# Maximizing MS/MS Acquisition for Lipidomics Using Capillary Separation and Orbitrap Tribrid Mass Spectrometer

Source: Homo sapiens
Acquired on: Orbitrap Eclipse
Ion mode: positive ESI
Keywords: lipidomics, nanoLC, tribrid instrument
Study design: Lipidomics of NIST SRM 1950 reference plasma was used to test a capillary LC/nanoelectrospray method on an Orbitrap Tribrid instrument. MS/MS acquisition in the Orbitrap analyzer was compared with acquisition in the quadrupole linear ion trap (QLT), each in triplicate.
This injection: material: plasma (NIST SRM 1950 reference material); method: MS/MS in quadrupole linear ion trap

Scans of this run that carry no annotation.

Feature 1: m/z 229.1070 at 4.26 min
s > 25 %: 100.1320. m 5–25 %: 69.0571 83.1000 88.0451 100.8550 108.0721 114.0740 115.1360 150.9020. w ≤ 5 %: 43.0021 67.0160 70.9900 72.9360 84.9621 89.0760 94.9490 97.0630 98.9560 105.0090 109.0920 122.8820 172.9831 182.9710 201.0451.

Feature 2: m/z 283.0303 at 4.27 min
s > 25 %: 57.0161 62.9110 68.9130 71.0630 84.9780 98.9820 109.0531 141.9941 143.0490 144.0081 159.9280 225.8401 243.9941 268.9480. m 5–25 %: 81.0110 83.0701 83.9361 89.1170 124.9811 160.9761 183.0640 202.1181 203.1411 212.9870 216.0150 233.9201 267.0670 271.0560.

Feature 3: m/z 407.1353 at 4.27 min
s > 25 %: 84.9220 102.0570 103.0241 135.1371 145.9431 147.0410 168.9680 202.1580 223.0151 234.7380 257.0570 264.8170 268.7470 271.0070 285.2050 287.1600 305.1070 306.7960 329.1510 335.1261 338.9020 347.0510 356.7231 357.2830 388.8330 389.2000. m 5–25 %: 165.0531 302.2020.

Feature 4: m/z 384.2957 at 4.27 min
s > 25 %: 57.0090 58.9911 102.1331 110.9881 184.0961 202.2550 234.0930 260.9921. m 5–25 %: 68.9730 71.0170 96.9830 109.1231 117.1230 117.9270 122.9340 128.0090 174.7910 183.1270 225.0981 226.1420 227.0311 242.9600 263.0580 284.6891 285.2371 324.1720 335.1471 356.1790.

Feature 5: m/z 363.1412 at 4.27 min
s > 25 %: 56.9660 90.9710 148.9581. m 5–25 %: 58.0240 102.0670 159.0071 202.0401 251.0060 313.0530. w ≤ 5 %: 80.9940 84.1201 102.9700 144.9860 161.1420 163.9350 184.1750 203.1520 226.8300 245.0751 247.1061 258.2061 294.8351 302.1340 335.1860 341.3251.

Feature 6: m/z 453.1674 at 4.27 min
s > 25 %: 58.9521 137.0060 143.1400 149.9200 163.9520 169.0201 170.0901 177.0500 181.9150 184.1200 185.1100 200.8660 209.8780 210.1830 227.2630 265.2180 301.0831 303.0140 316.9950 326.7930 331.1250 339.9950 359.1131 359.7420 361.8210 411.0490 417.1730 419.0851.

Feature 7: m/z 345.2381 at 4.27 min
s > 25 %: 102.0331 204.2041 222.0331. m 5–25 %: 54.9990 56.9450 80.9530 86.9610 99.0751 128.1390 144.1060 161.1461 162.0001 169.0780 184.1791 191.2241 193.0651 209.0751 227.0761 245.1981 266.0321 273.0540 284.1690 289.1451 317.1260 326.8530 327.2590. w ≤ 5 %: 97.0560 163.0390.

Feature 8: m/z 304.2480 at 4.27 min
s > 25 %: 69.0340 111.1421. m 5–25 %: 70.9581 81.0380 99.0451 113.0301 117.0610 199.1150 215.1441. w ≤ 5 %: 54.9081 83.0430 101.1001 136.1470 143.1640 160.9901 197.8440 204.9991 268.0440 269.2300 276.0840 287.0110.

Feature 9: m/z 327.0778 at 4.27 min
s > 25 %: 98.9010 221.1880 225.0540 239.0800. m 5–25 %: 56.9880 80.9720 90.9880 123.1070 142.8770 153.1140 153.9671 238.2890 244.0030 251.1541. w ≤ 5 %: 73.0851 94.9550 102.0050 110.9810 175.9421 201.9680 224.1751 226.9860 230.0630 234.1161 252.0210 275.1581 310.1720 311.0260.

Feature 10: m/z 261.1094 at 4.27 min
s > 25 %: 45.0480 54.9630 56.9590 67.0671 71.0421 95.0420 111.9650 120.9910 125.1080 133.1210 144.9731 147.0700 149.1140 154.8921 159.0210 159.9841 163.0741 169.9361 173.0271 175.1111 177.1380 186.7720 203.1850 214.9811 217.2250 219.0740 238.0660 243.2410.

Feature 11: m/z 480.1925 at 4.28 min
s > 25 %: 72.9950 91.0300 150.9690 167.1190 183.9090 221.0810 223.0941 225.0910 227.1111 229.0300 237.0570 239.0900 240.1550 240.9120 243.2120 297.0450 297.7820 298.1391 299.0651 300.9821 303.1090 344.0200 357.0471 372.0770 373.0000 461.8641. m 5–25 %: 224.7770 241.2400.

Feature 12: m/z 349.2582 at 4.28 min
s > 25 %: 56.9910 147.0370 228.9610. m 5–25 %: 99.0051 148.9110 193.1380 264.9711 270.7490 271.1121 289.1891. w ≤ 5 %: 54.9860 58.9110 81.0231 84.9300 99.9640 119.1140 190.8730 202.8860 205.1811 208.2031 209.2120 253.2461 271.8730 281.2151 291.1980 305.1440 314.1651 321.2030.

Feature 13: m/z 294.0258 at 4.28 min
s > 25 %: 91.0490 225.0090. m 5–25 %: 72.9881 227.0130. w ≤ 5 %: 56.9821 81.0790 84.9820 102.0750 123.1090 143.1720 158.8891 202.0740 216.0010.

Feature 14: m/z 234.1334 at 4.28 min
s > 25 %: 57.0140 179.1060. m 5–25 %: 81.0601 86.0691 95.0770 101.1020 102.0240 123.0991. w ≤ 5 %: 58.9890 68.9041 105.0790 109.0780 111.1090 119.1520 121.1170 133.0331 135.0820 149.0441 161.1880 174.0731 193.1391 217.1620 218.1091.

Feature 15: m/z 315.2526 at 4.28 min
s > 25 %: 216.1900. m 5–25 %: 55.0200 57.0660 69.0030 81.1051 82.0260 84.0520 85.1110 90.9770 91.9940 99.1230 102.1090 120.9891 123.0910 139.0660 149.0830 150.9150 159.0310 176.0881 203.1071 204.0180 227.0820 260.1750. w ≤ 5 %: 66.9520 114.9151 149.8800 193.0950 231.9060.

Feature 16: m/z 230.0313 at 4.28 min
s > 25 %: 68.9870 85.0480 101.0900 107.0070 107.9941 109.0110 115.0631 124.8840 147.9340 151.9291 177.1731 195.0230 202.0570 212.1780. m 5–25 %: 81.0281 95.0151 99.1361 113.0430 121.1080 137.0040 142.0001 143.0110 149.1130 152.9890 155.0001 169.8980 184.0561 193.9561.

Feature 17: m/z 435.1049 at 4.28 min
s > 25 %: 98.9761 102.0691 123.1140 164.0240 202.0930 210.9780 334.6920 335.1660. m 5–25 %: 62.0341 80.9880 84.0280 144.9811 184.1280 193.0130 203.1450 208.8961 212.9911 234.2361 235.7310 245.2210 246.1781 284.1790 285.2031 296.0930 367.1950 385.1510 389.8490 417.3071.

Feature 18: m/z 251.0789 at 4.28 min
s > 25 %: 58.9041 251.0760. m 5–25 %: 56.9681 98.9120 117.0410 119.9580 121.0250 148.9990 153.0580 233.1320. w ≤ 5 %: 105.0281 107.0730 108.9630 119.0630 135.0330 145.1411 163.0341 173.0580 174.8751 177.0181 191.0920 214.9650 222.9430 228.2740.

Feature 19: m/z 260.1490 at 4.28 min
s > 25 %: 113.0780. m 5–25 %: 67.0391 68.8870 99.0231 102.0591 109.0211 126.1280 216.0580. w ≤ 5 %: 55.9580 71.0180 84.0011 85.0700 94.9261 110.9190 112.0250 147.0510 157.1790 157.9180 159.1091 160.0451 175.2100 176.1180 176.9011 203.2350 204.0870 207.2311 217.0710 231.9710.

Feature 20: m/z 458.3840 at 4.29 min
s > 25 %: 109.0750 127.0551 199.0770 203.0700 317.3661 336.1080. m 5–25 %: 56.9510 80.9990 88.0080 101.9150 111.0500 116.0130 140.8580 177.2171 181.1740 184.9840 200.0991 245.2480 246.9460 305.1810 307.0690 335.3760 341.9601 351.1060 385.4271 389.3410 406.3290 455.8351.

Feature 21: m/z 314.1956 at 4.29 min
s > 25 %: 54.9221 90.9861 92.0790 148.9971 149.9850 225.1430. m 5–25 %: 81.0070 99.0550. w ≤ 5 %: 57.0210 152.9930 226.0190.

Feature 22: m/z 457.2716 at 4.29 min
s > 25 %: 81.0910 102.0270 123.1380 202.0150 246.1540 285.1260 334.8581 335.2830 356.8891 407.2310. m 5–25 %: 56.8900 102.9821 129.0760 144.9970 146.0471 166.0090 193.2270 234.2511 257.2281 283.2040 284.6970 305.9950 306.8160 372.2521 389.0351 404.3200 412.9480 440.3511.

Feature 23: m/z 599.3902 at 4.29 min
s > 25 %: 102.0850 184.2120 216.0471 298.2860. m 5–25 %: 84.0120 123.1380 202.0750 297.7610 385.2050 467.2961 499.2790. w ≤ 5 %: 109.9970 128.1000 159.1401 264.1601 285.0860 302.3521 384.7520 411.0500 416.2070 424.2350 435.6760 457.8590 501.6861.

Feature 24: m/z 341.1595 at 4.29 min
s > 25 %: 73.0061 91.0380 99.0530 324.8780 341.1630. m 5–25 %: 57.0161 81.0181. w ≤ 5 %: 75.0160 92.9940 109.0770 111.0561 184.9130 225.1981 269.1111 305.1300.

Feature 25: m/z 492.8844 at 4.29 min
s > 25 %: 90.9780 220.9140 288.7490 289.0840. m 5–25 %: 135.0490 203.0271 224.2520 273.9561 328.3031 351.9300 356.7830 374.7390 375.1571 376.8291. w ≤ 5 %: 105.8730 264.9481 285.3541 348.7170 364.7290 379.0920 387.7220 394.8600 408.3980 420.1240 425.2990 428.9761 432.7340 471.2150.

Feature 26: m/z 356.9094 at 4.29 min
s > 25 %: 72.9081 90.9861 220.9440 287.0060. m 5–25 %: 69.9880 102.0670 111.0930 128.9871 271.1760 284.9100 285.2720 286.1710 288.7800 339.3721. w ≤ 5 %: 98.9690 183.0290 184.0350 186.9371 202.2010 242.7301 269.1420 269.8360 270.8580 293.2891 311.0760 325.6560 340.0820 342.1481.

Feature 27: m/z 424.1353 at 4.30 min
s > 25 %: 99.0210. m 5–25 %: 87.0670 102.0690 123.1050 283.1440 284.1960 345.3011 389.4220 415.1410. w ≤ 5 %: 139.1230 148.9820 177.0670 209.0110 210.0411 211.0640 227.2181 247.0040 294.7910 299.1830 322.3300 324.1041 335.3490 359.7470 363.6891 382.3620 388.4570 388.9450 407.3860.

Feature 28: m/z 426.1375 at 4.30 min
s > 25 %: 138.9931 203.0500. m 5–25 %: 56.9771 71.0900 121.1251 185.0580. w ≤ 5 %: 81.0871 97.1080 149.0600 157.0661.

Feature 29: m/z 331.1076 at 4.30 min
s > 25 %: 99.0130 108.0881. m 5–25 %: 54.9310 90.9500 92.1040 228.9530 238.1110 271.0830. w ≤ 5 %: 57.0071 64.9340 73.0151 82.9220 100.9420 113.0131 117.1140 121.1080 149.0550 161.0401 163.0600 169.1520 171.1591 175.1480 194.9220 214.9591 223.1510 225.9010 295.1261 313.0600.

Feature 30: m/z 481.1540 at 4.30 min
s > 25 %: 91.0100 151.0871 209.9041 211.2200 223.0161 223.9841 276.9151 288.8720 298.9680 299.7350 301.7541 346.1841 352.1450 357.1520 362.8390 374.0800 394.6960 438.9940. m 5–25 %: 149.9720 169.0150 209.0850 262.9390 282.1551 296.1651 303.1530 373.1720 399.0861 421.9330.

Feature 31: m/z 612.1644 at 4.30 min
s > 25 %: 354.9490 356.0341 357.0810. m 5–25 %: 72.8960 148.9410 167.0250 221.0410 222.9881 239.1130 271.1141 280.9990 284.9510 286.0280 287.0831 298.7190 299.0910 299.8630 300.2290 300.8760 355.3500 416.9030. w ≤ 5 %: 91.0610 297.0380 361.0160 384.9830 416.1140 490.6720 594.2590.

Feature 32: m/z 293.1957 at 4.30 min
s > 25 %: 101.0430 157.0180 164.0011 171.0921 238.1990. m 5–25 %: 57.0370 58.9510 89.1270 90.9891 97.0431 102.0520 109.0830 123.1300 143.0300 148.9220 161.0800 193.2061 202.9750 221.1490 234.9920 248.7961 276.1960. w ≤ 5 %: 81.0850 94.9021 181.0930 182.2030 213.0221 266.1430.

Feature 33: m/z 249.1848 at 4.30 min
s > 25 %: 56.9981 58.9780 79.0330 80.9801 83.0740 84.0900 84.9451 86.9321 91.1240 98.9960 101.0281 105.0841 115.0090 118.0040 118.9910 144.9000 158.9670 160.1670 161.1661 168.0871 194.0951 229.1210 232.1470. m 5–25 %: 86.0580 95.0360 203.9020 222.1761 231.7770.

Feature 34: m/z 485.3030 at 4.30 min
s > 25 %: 102.1090 184.1741. m 5–25 %: 302.1071 385.2260. w ≤ 5 %: 123.1130 128.0550 202.0630 345.1671.

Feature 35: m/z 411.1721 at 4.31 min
s > 25 %: 327.1740 369.2711 411.1750. m 5–25 %: 83.0450 151.0731 160.8470 171.1061 186.9751 201.9440 212.0740 225.1330 231.0641 259.0650 270.0921 326.1001 341.2761 343.2880 365.0460 401.9711. w ≤ 5 %: 84.9750 112.9550 231.9490 243.0220 281.3040 303.2900 310.2460 326.7751 351.2310.

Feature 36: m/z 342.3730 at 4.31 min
s > 25 %: 54.9510 57.0061 70.9270 85.1081 91.1001 99.1320 100.0070. m 5–25 %: 68.9991 74.0100 81.0320 86.9921 91.9540 95.1320 111.0110 117.1500 123.0921 137.9671 142.0080 148.1401 162.0841 169.9591 184.9910 205.1521 244.7510 289.3600 297.0180 326.0490. w ≤ 5 %: 187.0180.

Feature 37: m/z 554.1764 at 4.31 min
s > 25 %: 73.0730 166.8400 221.1380 222.0251 223.0720 224.0051 225.0570 226.8271 227.1510 228.1940 229.1170 239.0080 239.8610 240.1740 241.0790 241.9671 295.1990 296.9850 299.0161 300.9390 355.0100 358.9370 371.1371 371.4460 372.3440 373.3080 413.1400. m 5–25 %: 344.1410.

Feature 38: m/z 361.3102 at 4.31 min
s > 25 %: 85.0660 129.0390 163.0130 164.1060 184.9760 342.9751. m 5–25 %: 68.9860 80.9600 95.0280 101.9640 105.0721 137.1440 139.0790 141.0400 142.0260 151.0391 160.9881 165.1371 191.1680 202.2251 217.2740 219.1880 219.9980 248.0660 261.1981 297.2500 327.1651 332.9490.

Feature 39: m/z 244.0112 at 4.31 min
s > 25 %: 54.9431 72.9700 83.0680 84.9330 102.0910. m 5–25 %: 56.9480 58.0380 62.0160 81.0301 103.0991 111.9821 121.0470 123.0640 124.1230 145.0250 159.9831 187.9571 202.0240 203.1730 216.0460 226.1200. w ≤ 5 %: 43.9421 84.0771 116.9581 129.9500 141.0210 144.0690 170.0540.

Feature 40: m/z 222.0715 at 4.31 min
s > 25 %: 73.0070 74.0220 91.0680 92.0090 204.0251. m 5–25 %: 58.9980 86.9840 96.0620 100.0770 139.9980 162.1021 166.0670 180.0470. w ≤ 5 %: 57.9840 75.0620 75.9570 77.9791 93.8791 95.0800 101.0280 119.9560 143.0760 148.0121 174.0440 175.9420 178.9420 194.2101 205.0450.

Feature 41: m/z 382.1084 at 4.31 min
s > 25 %: 101.1200 142.0900 164.1090 241.0070. m 5–25 %: 56.8981 58.9020 67.0281 73.0990 87.1210 115.1271 163.2060 174.9590 197.1691 210.1600 247.1840 253.0440 257.9960 258.7290 259.2411 272.8151 300.2380 322.2450 323.3180 324.1220 331.8670 335.8260 364.2370 364.9231.

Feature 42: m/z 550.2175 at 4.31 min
s > 25 %: 148.9570 221.1500 222.1590 222.9700 225.1640 226.0501 226.9760 239.0600 240.1040 240.9440 242.1060 296.0440 298.1111 300.0930 372.3020. m 5–25 %: 91.0580 149.9430 167.0370 224.0201 227.9981 299.0351 301.0170 302.1171 355.1011 356.0941 370.0891 371.1370 371.8951.

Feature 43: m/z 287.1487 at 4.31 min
s > 25 %: 69.0650 98.9270 111.0341. m 5–25 %: 54.9710 56.9110 71.0470 72.9280 81.0260 83.0090 97.1350 105.0181 107.0620 113.1261 117.0170 121.0840 125.0320 143.0560 149.0350 158.9340 161.0580 162.0250 174.9570 190.9750 215.1491 217.1400 217.9700 241.1311 269.1000.

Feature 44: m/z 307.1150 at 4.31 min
s > 25 %: 59.0300 90.9680 99.0880 121.0071 213.0420. m 5–25 %: 56.9310 88.9470 93.1290 100.0941 101.1151 111.0651 115.0351 123.0970 144.8761 146.9761 148.9690 163.1721 163.8931 177.1590 186.8901 207.2471 219.1260 229.2671 247.1190 249.2381 251.0480 270.9880 289.0721.

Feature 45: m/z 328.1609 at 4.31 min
s > 25 %: 99.0731 221.0771 224.9400 239.0760. m 5–25 %: 72.9790 89.9731 123.0570 202.0470 233.9871. w ≤ 5 %: 56.9570 68.9950 71.0480 90.9821 95.0561 143.1710 153.0090 154.0560 175.0800 186.1920 187.1101 216.0380 226.8620 227.1870 230.0480 238.1700 251.3170 251.9600 310.1031.

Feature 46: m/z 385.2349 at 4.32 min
s > 25 %: 102.1350 221.0450 225.0531 239.0401 299.0360 335.1170. m 5–25 %: 72.9931 90.9530 99.0800 103.0620 123.1080 148.9601 166.9720 184.1670 193.1230 202.0870 227.0470 234.8061 244.0680 280.9920 285.1530 295.1000. w ≤ 5 %: 61.9691 81.0700 203.0410 229.0040 234.2760 313.1220.

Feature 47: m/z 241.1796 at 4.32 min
s > 25 %: 54.9291 57.0220 71.0520 86.0370 91.0310 93.0500 95.1030 97.0900 105.0320 109.0731 111.0570 112.9710 121.0810 123.1040 125.0610 129.1540 134.9250 139.0241 159.0060 185.1150 205.2210 213.0251 223.1070. m 5–25 %: 72.9660 80.9451 156.9240 195.0151 196.8470.

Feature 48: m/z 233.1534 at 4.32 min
s > 25 %: 56.9750 58.9480 84.9120 159.0190 215.0440 233.1530. m 5–25 %: 54.9420 68.9820 81.0411 95.0290 104.9191 106.9960 121.0790 123.0950 132.8551 134.9951 145.1101 147.0001 148.9801 157.0540 163.0621 166.8910 172.9980 174.9780 176.8530 187.0881 197.0750 205.1640.

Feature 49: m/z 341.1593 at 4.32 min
s > 25 %: 73.0720 74.0570 91.1070 99.0950. m 5–25 %: 54.8990 71.0981 74.9580 81.0050 85.0141 92.0520 100.0620 111.1150 174.0131 244.8230 288.9730 325.8010 326.1330. w ≤ 5 %: 83.0670 89.0701 121.0391 147.0891 148.9290 165.0430 246.1400 271.0740 305.6770 324.1430 325.2440.

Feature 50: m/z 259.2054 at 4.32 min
s > 25 %: 54.9501 82.9810 99.0370 101.0690 104.9911 110.9620 129.0620 132.9740 156.9700 158.9040 167.1310 185.2031 213.0720 215.0300 216.9881 241.0170. m 5–25 %: 57.9690 68.9310 85.9891 95.1250 107.0190 121.1380 122.9881 146.9330 169.1371 184.8530 202.9851 231.1310.

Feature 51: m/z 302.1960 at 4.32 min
s > 25 %: 99.0721 100.0350 108.9731 149.1040 285.0341. m 5–25 %: 62.0000 71.0191 83.0360 102.0131 111.0411 121.1520 145.0800 147.0780 162.0440 163.0500 185.1190 187.0200 202.9170 204.9040 211.0751 213.1100 214.1740 217.0820 224.1880 227.2320 243.9360 247.0740 257.0451.
